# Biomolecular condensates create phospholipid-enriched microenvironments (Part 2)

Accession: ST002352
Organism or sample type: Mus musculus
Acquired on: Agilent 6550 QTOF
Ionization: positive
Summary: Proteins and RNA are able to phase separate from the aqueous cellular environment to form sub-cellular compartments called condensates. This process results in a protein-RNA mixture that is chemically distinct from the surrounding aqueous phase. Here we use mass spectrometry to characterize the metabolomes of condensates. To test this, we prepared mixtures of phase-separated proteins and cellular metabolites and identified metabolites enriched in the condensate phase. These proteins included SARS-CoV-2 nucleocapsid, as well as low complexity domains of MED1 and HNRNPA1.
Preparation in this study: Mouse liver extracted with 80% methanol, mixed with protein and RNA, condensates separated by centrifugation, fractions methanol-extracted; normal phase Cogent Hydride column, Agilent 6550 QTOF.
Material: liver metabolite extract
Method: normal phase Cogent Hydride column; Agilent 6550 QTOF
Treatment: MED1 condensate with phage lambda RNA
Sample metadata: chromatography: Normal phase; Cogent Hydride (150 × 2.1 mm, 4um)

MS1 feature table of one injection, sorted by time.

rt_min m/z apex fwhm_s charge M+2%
9.27 414.4 1.9e4 6 - -
9.27 210.1 1.3e4 4 - -
9.29 360.2 3.5e4 10 - -
9.29 754.4 3.3e4 9 1 -
9.29 376.2 2.9e4 10 - -
9.29 402.3 2.9e4 9 - -
9.29 402.3 2.6e4 8 - -
9.29 416.3 2.5e4 9 - -
9.29 416.3 2.5e4 9 - -
9.29 386.3 2.3e4 8 - -
9.29 386.3 2.2e4 9 - -
9.29 344.2 2.2e4 8 - -
9.29 404.3 2.2e4 8 - -
9.29 330.2 2.2e4 8 - -
9.29 444.4 2.1e4 8 - -
9.29 418.3 2.1e4 7 - -
9.29 372.3 2.1e4 7 - -
9.29 145.1 2.0e4 16 - -
9.29 400.3 1.7e4 5 - -
9.29 316.2 1.7e4 6 - -
9.29 360.3 1.6e4 6 - -
9.29 446.3 1.6e4 6 - -
9.29 428.3 1.6e4 6 - -
9.29 460.3 1.5e4 4 - -
9.29 458.3 1.5e4 7 - -
9.29 344.3 1.4e4 5 - -
9.31 391.3 3.5e4 26 - -
9.31 532.3 3.1e4 11 - -
9.31 374.3 3.0e4 10 - -
9.31 430.4 2.7e4 10 - -
9.31 388.3 2.4e4 8 - -
9.31 430.3 2.3e4 8 - -
9.31 390.2 2.2e4 8 - -
9.31 196.1 2.2e4 7 - -
9.31 372.3 2.1e4 8 - -
9.31 444.3 2.0e4 8 - -
9.31 400.3 2.0e4 7 - -
9.31 374.3 1.9e4 7 - -
9.31 432.3 1.9e4 7 - -
9.31 418.3 1.7e4 6 - -
9.31 404.3 1.7e4 4 - -
9.31 446.3 1.5e4 4 - -
9.31 460.4 1.3e4 4 - -
9.31 486.4 1.3e4 4 - -
9.31 302.2 1.2e4 5 - -
9.32 174.1 3.3e4 12 - -
9.32 388.3 3.1e4 10 - -
9.32 647.1 2.1e4 6 - -
9.32 332.2 2.1e4 8 - -
9.32 458.4 2.0e4 5 - -
9.32 414.3 1.9e4 6 - -
9.32 432.3 1.8e4 5 - -
9.32 188.1 1.8e4 9 - -
9.34 285.2 1.7e4 12 - -
9.34 149.0 1.4e4 7 - -
9.36 543.3 1.9e4 6 - -
9.39 271.2 1.7e4 10 - -
9.41 227.2 2.1e4 7 - -
9.41 452.1 1.9e4 7 - -
9.41 703.0 1.7e4 4 - -
9.42 190.1 3.5e4 23 - -
9.42 213.2 2.0e4 14 - -
9.44 206.1 3.2e4 5 - -
9.44 701.0 1.9e4 7 - -
9.46 227.2 2.3e4 7 - -
9.46 643.1 1.8e4 14 - -
9.46 271.2 1.8e4 5 - -
9.46 297.2 1.7e4 21 - -
9.47 176.1 2.9e4 64 - -
9.49 313.3 2.0e4 16 - -
9.51 241.2 2.9e4 25 - -
9.51 255.2 2.7e4 21 - -
9.51 283.3 1.7e4 18 - -
9.52 299.3 2.0e4 18 - -
9.52 257.2 1.8e4 10 - -
9.52 327.3 1.6e4 23 - -
9.54 61.0 1.9e4 7 - -
9.55 262.1 2.1e4 8 - -
9.55 271.2 2.0e4 6 - -
9.55 415.2 1.9e4 10 - -
9.55 297.3 1.8e4 21 - -
9.55 654.3 1.7e4 14 - -
9.55 210.1 1.7e4 10 - -
9.57 251.0 2.7e4 38 - -
9.57 333.1 2.4e4 5 - -
9.57 147.1 2.3e4 12 - -
9.57 213.2 2.2e4 10 - -
9.57 285.2 2.1e4 15 - -
9.57 274.1 1.8e4 23 - -
9.59 269.2 2.7e4 26 - -
9.59 279.1 2.7e4 6 - -
9.59 364.1 2.1e4 5 - -
9.59 222.1 2.1e4 9 - -
9.59 387.0 1.8e4 11 - -
9.60 121.1 2.7e4 54 - -
9.62 134.1 2.5e4 5 - -
9.62 342.0 2.0e4 7 - -
9.70 146.1 3.3e4 24 - -
9.75 963.2 2.4e4 6 - -
9.87 656.1 2.3e4 6 - -
